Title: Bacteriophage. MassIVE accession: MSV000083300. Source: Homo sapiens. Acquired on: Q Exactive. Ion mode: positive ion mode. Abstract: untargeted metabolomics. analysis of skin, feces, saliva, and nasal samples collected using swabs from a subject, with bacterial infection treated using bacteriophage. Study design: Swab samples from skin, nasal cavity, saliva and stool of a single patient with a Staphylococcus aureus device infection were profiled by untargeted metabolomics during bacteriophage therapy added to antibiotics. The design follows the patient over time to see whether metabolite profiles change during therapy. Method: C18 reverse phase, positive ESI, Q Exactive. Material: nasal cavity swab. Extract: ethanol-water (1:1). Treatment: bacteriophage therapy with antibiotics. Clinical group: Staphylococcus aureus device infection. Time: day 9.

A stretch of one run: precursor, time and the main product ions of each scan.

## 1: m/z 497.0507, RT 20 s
m/z | RelativeIntensity
55.9071 | 2
98.9758 | 3
143.0017 | 2
158.9967 | 7
170.9967 | 9
189.0067 | 4
196.9516 | 7
201.0069 | 3
209.7858 | 2
214.9641 | 24
219.0177 | 4
226.9620 | 3
237.0274 | 5
238.9523 | 3
244.9660 | 11
256.9690 | 5
274.9759 | 9
298.9730 | 4
316.9860 | 100
334.9961 | 84
358.0137 | 4
379.2485 | 2

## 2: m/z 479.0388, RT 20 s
m/z | RelativeIntensity
158.9966 | 10
170.9965 | 11
172.9533 | 5
176.9345 | 4
183.8988 | 3
189.0073 | 6
196.9531 | 10
201.0062 | 7
210.0570 | 4
214.9618 | 18
219.0177 | 13
226.9624 | 4
237.0278 | 8
244.9659 | 7
253.1183 | 4
256.9648 | 7
261.0282 | 5
274.9756 | 14
298.9741 | 24
316.9853 | 100
334.9958 | 58
479.0363 | 17

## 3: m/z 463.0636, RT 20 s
m/z | RelativeIntensity
155.0188 | 6
161.0298 | 4
165.1707 | 3
173.0297 | 5
180.9752 | 6
185.0298 | 9
193.1752 | 3
198.9873 | 44
203.0403 | 8
216.9956 | 10
221.0511 | 8
228.9932 | 4
240.9928 | 15
245.0521 | 8
258.9962 | 17
282.9975 | 35
301.0082 | 100
319.0187 | 34
395.7853 | 3
463.0618 | 10

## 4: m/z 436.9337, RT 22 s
m/z | RelativeIntensity
74.9862 | 4
81.8920 | 4
85.9750 | 5
108.8776 | 4
137.1094 | 6
203.0524 | 100
236.9346 | 14
316.9854 | 10
334.9964 | 10

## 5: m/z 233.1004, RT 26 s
m/z | RelativeIntensity
125.0961 | 2
140.8139 | 2
169.0473 | 3
187.0876 | 4
201.0742 | 5
215.0891 | 98
233.0997 | 100

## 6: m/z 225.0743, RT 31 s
m/z | RelativeIntensity
71.0496 | 5
95.0492 | 11
97.0648 | 6
99.0440 | 11
109.0288 | 6
109.0647 | 5
123.0445 | 6
123.0809 | 6
133.0648 | 5
137.0597 | 9
137.0965 | 6
139.0754 | 7
151.0750 | 8
161.0963 | 6
165.0543 | 14
167.0704 | 15
167.1067 | 5
179.0702 | 10
179.0904 | 6
207.0652 | 6
207.1013 | 13
225.0740 | 100

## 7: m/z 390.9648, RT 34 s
m/z | RelativeIntensity
95.0867 | 6
149.0235 | 26
157.0835 | 100
255.7632 | 6
292.9980 | 23
311.0078 | 8

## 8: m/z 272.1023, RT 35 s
m/z | RelativeIntensity
65.9167 | 5
70.0657 | 6
105.0078 | 5
192.0624 | 15
211.0746 | 11
239.0709 | 11
272.1044 | 100

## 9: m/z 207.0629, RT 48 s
m/z | RelativeIntensity
61.8905 | 5
79.8782 | 5
90.8874 | 5
149.0960 | 16
165.0910 | 6
207.0632 | 100

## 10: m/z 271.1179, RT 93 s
m/z | RelativeIntensity
62.0409 | 5
64.9722 | 6
84.9598 | 70
102.9704 | 11
171.7872 | 6
271.1182 | 100

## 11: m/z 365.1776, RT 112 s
m/z | RelativeIntensity
156.8508 | 3
272.0575 | 3
347.1356 | 2
347.1678 | 93
365.1783 | 100

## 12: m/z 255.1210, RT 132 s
m/z | RelativeIntensity
64.0706 | 4
80.9299 | 4
151.0751 | 5
151.9395 | 5
191.1068 | 7
210.1071 | 6
219.1007 | 5
237.1100 | 15
255.1205 | 100

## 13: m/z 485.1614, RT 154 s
m/z | RelativeIntensity
91.0543 | 4
274.2713 | 5
315.9557 | 5
485.1625 | 100

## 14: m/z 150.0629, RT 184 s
m/z | RelativeIntensity
95.0488 | 1
96.0522 | 2
105.0333 | 22
106.0365 | 74
150.0626 | 100

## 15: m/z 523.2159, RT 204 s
m/z | RelativeIntensity
87.0442 | 14
89.0596 | 17
213.0725 | 10
344.8361 | 7
369.9256 | 7
401.9043 | 6
523.2122 | 100

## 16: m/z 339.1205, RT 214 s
m/z | RelativeIntensity
71.0495 | 6
81.0701 | 6
93.0700 | 6
95.0492 | 3
99.0442 | 5
105.0700 | 4
107.0851 | 5
109.0647 | 4
111.0805 | 5
121.1012 | 5
123.0805 | 5
125.0962 | 6
127.1118 | 4
137.0961 | 6
151.0755 | 5
155.1056 | 3
193.0841 | 3
303.1591 | 7
303.1941 | 6
319.9167 | 3
321.1689 | 8
339.1204 | 100

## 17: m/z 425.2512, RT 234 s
m/z | RelativeIntensity
59.0497 | 69
71.0495 | 100
81.0701 | 63
83.0494 | 58
93.0697 | 80
95.0857 | 73
103.0007 | 44
107.0854 | 70
109.0649 | 59
109.1014 | 52
111.0805 | 54
121.0639 | 51
123.0806 | 77
125.0957 | 58
135.0799 | 72
145.1011 | 63
163.1117 | 76
213.1124 | 68
247.8556 | 43
292.9693 | 47
342.1458 | 48
360.2334 | 54

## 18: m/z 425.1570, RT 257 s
m/z | RelativeIntensity
69.0704 | 9
71.0857 | 7
79.0545 | 10
81.0702 | 9
83.0857 | 13
95.0857 | 10
97.1012 | 7
99.0447 | 12
101.9998 | 8
105.0698 | 7
109.1011 | 8
111.0800 | 8
121.1015 | 7
127.0755 | 9
133.1003 | 8
135.1170 | 9
140.1095 | 7
149.0600 | 15
175.0957 | 7
303.0707 | 10
313.3094 | 8
425.1595 | 100

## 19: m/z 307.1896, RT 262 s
m/z | RelativeIntensity
71.0860 | 10
81.0700 | 6
93.0699 | 8
95.0854 | 7
99.0804 | 8
105.0334 | 12
111.0803 | 6
123.0804 | 5
149.0597 | 45
151.0755 | 4
151.1117 | 6
157.0860 | 5
177.0909 | 8
191.0680 | 5
191.1066 | 39
205.1226 | 5
207.1016 | 7
243.1744 | 6
261.1848 | 8
289.1799 | 33
289.2148 | 5
307.1880 | 100

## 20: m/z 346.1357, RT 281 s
m/z | RelativeIntensity
56.9653 | 17
127.1118 | 2
136.9210 | 6
154.9321 | 21
155.1066 | 1
172.9427 | 90
190.9533 | 100
195.9587 | 3
208.9641 | 5
213.9688 | 3
236.9945 | 1
247.1508 | 1
271.0682 | 1
281.0183 | 1
305.1096 | 2
323.1197 | 13
341.1305 | 62

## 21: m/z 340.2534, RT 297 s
m/z | RelativeIntensity
59.0560 | 1
60.0449 | 2
69.0703 | 1
81.0700 | 2
83.0854 | 1
91.9073 | 2
93.8711 | 1
95.0854 | 2
105.0334 | 2
136.8220 | 1
144.1093 | 1
149.0602 | 3
280.2628 | 2
298.2743 | 3
340.2534 | 100

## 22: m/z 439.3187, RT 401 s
m/z | RelativeIntensity
57.0704 | 34
81.0699 | 50
83.0860 | 31
89.0594 | 30
95.0855 | 100
105.0701 | 28
107.0854 | 76
108.9062 | 30
109.1013 | 84
119.0855 | 30
121.1010 | 37
123.1170 | 48
133.1010 | 83
137.1323 | 29
149.1324 | 45
175.1473 | 35
187.1483 | 51
189.1642 | 30
191.1800 | 34
201.1634 | 58
281.0998 | 33
421.3484 | 54

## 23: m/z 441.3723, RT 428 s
m/z | RelativeIntensity
81.0700 | 15
95.0855 | 38
107.0854 | 19
109.1011 | 33
111.1169 | 10
119.0859 | 11
121.1011 | 20
123.1168 | 12
133.1011 | 14
135.1167 | 11
147.1170 | 13
149.1327 | 16
159.1167 | 11
189.1636 | 11
203.1796 | 28
205.1591 | 10
207.1743 | 13
215.1793 | 9
217.1952 | 15
345.2788 | 15
423.3625 | 14
441.3774 | 100

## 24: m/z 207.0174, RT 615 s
m/z | RelativeIntensity
102.9562 | 1
115.9640 | 100
116.9718 | 6
133.9745 | 42
138.9799 | 2
142.9749 | 2
156.9906 | 6
165.9909 | 7
184.0014 | 14
207.0173 | 1
